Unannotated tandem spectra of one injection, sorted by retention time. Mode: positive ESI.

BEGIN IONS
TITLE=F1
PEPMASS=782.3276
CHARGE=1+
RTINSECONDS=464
307.156 3
440.171 100
441.168 6
458.181 33
764.330 9
782.338 47
END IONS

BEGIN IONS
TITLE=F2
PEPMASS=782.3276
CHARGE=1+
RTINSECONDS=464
185.107 5
213.102 100
228.076 48
289.142 46
307.153 47
440.171 32
END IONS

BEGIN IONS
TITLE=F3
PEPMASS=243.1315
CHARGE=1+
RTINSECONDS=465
83.084 15
136.027 11
139.034 8
187.075 4
215.984 4
243.135 100
END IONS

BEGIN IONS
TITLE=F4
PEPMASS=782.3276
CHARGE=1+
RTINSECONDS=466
213.103 6
307.150 10
440.171 100
458.181 24
459.185 4
764.329 6
782.335 47
END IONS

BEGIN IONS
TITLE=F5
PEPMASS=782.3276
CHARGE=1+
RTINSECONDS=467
185.108 4
213.102 8
307.153 21
440.170 100
441.171 6
458.181 11
764.329 3
END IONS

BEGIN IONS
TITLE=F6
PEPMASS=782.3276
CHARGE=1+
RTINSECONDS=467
184.070 3
185.108 14
212.080 3
213.102 100
214.099 6
228.076 33
234.116 4
270.115 3
289.143 47
290.150 4
307.154 18
412.176 4
440.173 25
636.682 3
END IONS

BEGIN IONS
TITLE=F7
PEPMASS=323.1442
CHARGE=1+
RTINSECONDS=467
189.055 3
214.064 15
225.156 7
252.140 5
259.131 7
285.710 5
287.127 67
305.042 4
305.135 33
323.148 100
END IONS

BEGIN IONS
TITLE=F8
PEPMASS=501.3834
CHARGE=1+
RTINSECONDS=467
76.013 7
86.103 1
125.056 12
126.066 10
136.931 3
194.126 8
221.128 16
235.149 3
263.157 10
483.368 4
501.389 100
END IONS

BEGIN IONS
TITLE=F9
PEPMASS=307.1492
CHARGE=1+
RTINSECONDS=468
175.039 15
261.148 4
271.132 16
289.143 100
290.144 5
END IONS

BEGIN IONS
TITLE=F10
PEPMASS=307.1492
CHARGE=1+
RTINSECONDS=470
175.039 20
187.038 6
189.055 5
271.133 17
289.144 100
END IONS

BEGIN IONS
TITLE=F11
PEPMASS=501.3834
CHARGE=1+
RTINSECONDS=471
111.127 7
119.087 39
123.115 27
126.055 22
170.055 41
194.131 55
203.137 100
203.975 18
209.116 64
233.091 18
245.088 21
256.095 28
287.097 28
288.099 63
319.133 34
393.174 25
398.127 65
END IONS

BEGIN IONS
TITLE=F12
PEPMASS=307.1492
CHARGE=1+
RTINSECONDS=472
175.038 13
187.039 5
271.133 18
289.143 100
END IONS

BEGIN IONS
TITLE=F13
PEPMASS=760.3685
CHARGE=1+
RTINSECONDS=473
309.033 14
323.153 10
456.208 13
468.163 14
500.206 100
507.177 13
575.498 33
576.501 14
756.724 9
757.589 6
END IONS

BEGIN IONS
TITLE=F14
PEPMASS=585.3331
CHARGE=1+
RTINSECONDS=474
301.077 1
301.144 4
301.930 1
307.153 1
319.155 12
455.367 3
458.914 1
549.320 2
567.332 18
582.193 1
585.342 100
END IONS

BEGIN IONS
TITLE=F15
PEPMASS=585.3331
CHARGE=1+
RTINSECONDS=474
301.143 100
302.146 3
319.152 33
549.322 19
567.329 8
END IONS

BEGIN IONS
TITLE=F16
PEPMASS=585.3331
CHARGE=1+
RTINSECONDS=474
133.100 3
145.102 3
186.222 3
187.038 10
189.055 3
203.034 39
215.141 6
217.048 11
227.068 5
231.138 3
273.150 4
283.134 6
301.143 100
END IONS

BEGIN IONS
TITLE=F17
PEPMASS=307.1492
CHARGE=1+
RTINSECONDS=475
175.039 13
189.055 4
201.054 5
261.148 3
271.132 17
289.143 100
END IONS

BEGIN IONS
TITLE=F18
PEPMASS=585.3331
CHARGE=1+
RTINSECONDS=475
186.215 3
261.175 3
301.143 100
319.153 28
320.159 5
549.317 7
567.331 9
585.340 11
END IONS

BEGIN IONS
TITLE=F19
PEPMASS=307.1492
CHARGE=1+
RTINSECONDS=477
175.039 13
187.039 4
189.054 5
271.132 14
289.143 100
END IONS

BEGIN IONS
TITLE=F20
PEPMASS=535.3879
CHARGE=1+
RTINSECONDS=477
102.093 1
109.013 1
319.224 30
329.131 2
406.136 1
535.396 100
END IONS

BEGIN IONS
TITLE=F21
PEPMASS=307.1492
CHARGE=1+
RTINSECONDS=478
175.039 10
189.055 5
201.054 3
261.149 3
271.133 14
289.144 100
END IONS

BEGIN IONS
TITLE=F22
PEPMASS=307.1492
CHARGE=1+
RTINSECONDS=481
175.038 10
189.055 4
191.032 4
201.052 3
271.133 13
289.143 100
END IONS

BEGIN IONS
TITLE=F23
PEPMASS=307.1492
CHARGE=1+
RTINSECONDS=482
175.040 14
187.040 5
271.132 13
289.143 100
END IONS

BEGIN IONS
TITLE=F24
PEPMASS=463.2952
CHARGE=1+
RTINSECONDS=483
68.024 70
81.070 41
95.047 65
120.044 42
127.034 58
155.089 9
215.085 63
243.123 43
243.775 10
303.228 33
309.003 16
337.163 54
366.995 28
377.193 29
378.195 100
387.199 30
END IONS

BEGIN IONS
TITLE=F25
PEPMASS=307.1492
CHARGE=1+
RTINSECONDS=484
175.039 18
187.039 4
201.053 3
271.132 11
289.143 100
END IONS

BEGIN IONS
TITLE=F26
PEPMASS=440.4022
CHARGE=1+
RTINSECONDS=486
55.052 20
62.059 28
71.085 7
95.087 3
102.090 14
135.118 4
157.104 9
184.060 5
184.169 19
282.274 5
283.263 32
284.269 5
300.286 40
309.185 6
317.210 6
326.304 10
340.321 100
366.332 6
409.164 8
END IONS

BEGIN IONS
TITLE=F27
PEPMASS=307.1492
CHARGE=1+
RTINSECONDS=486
175.039 13
187.038 4
201.053 4
271.132 11
289.144 100
END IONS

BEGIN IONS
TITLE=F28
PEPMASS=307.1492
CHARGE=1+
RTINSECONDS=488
175.040 15
187.041 4
271.133 26
289.143 100
END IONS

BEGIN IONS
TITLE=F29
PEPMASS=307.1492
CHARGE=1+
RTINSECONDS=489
55.054 4
175.039 13
187.037 9
189.053 4
201.054 3
271.132 17
289.143 100
307.153 4
END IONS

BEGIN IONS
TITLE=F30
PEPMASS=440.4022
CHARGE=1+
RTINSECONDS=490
44.050 9
102.091 14
175.040 15
283.262 18
300.288 13
340.318 62
340.388 16
340.420 5
378.125 4
391.292 5
440.408 100
END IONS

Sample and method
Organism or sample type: Penicillium atrosanguineum
Instrument: 6545 Q-TOF LC/MS
Study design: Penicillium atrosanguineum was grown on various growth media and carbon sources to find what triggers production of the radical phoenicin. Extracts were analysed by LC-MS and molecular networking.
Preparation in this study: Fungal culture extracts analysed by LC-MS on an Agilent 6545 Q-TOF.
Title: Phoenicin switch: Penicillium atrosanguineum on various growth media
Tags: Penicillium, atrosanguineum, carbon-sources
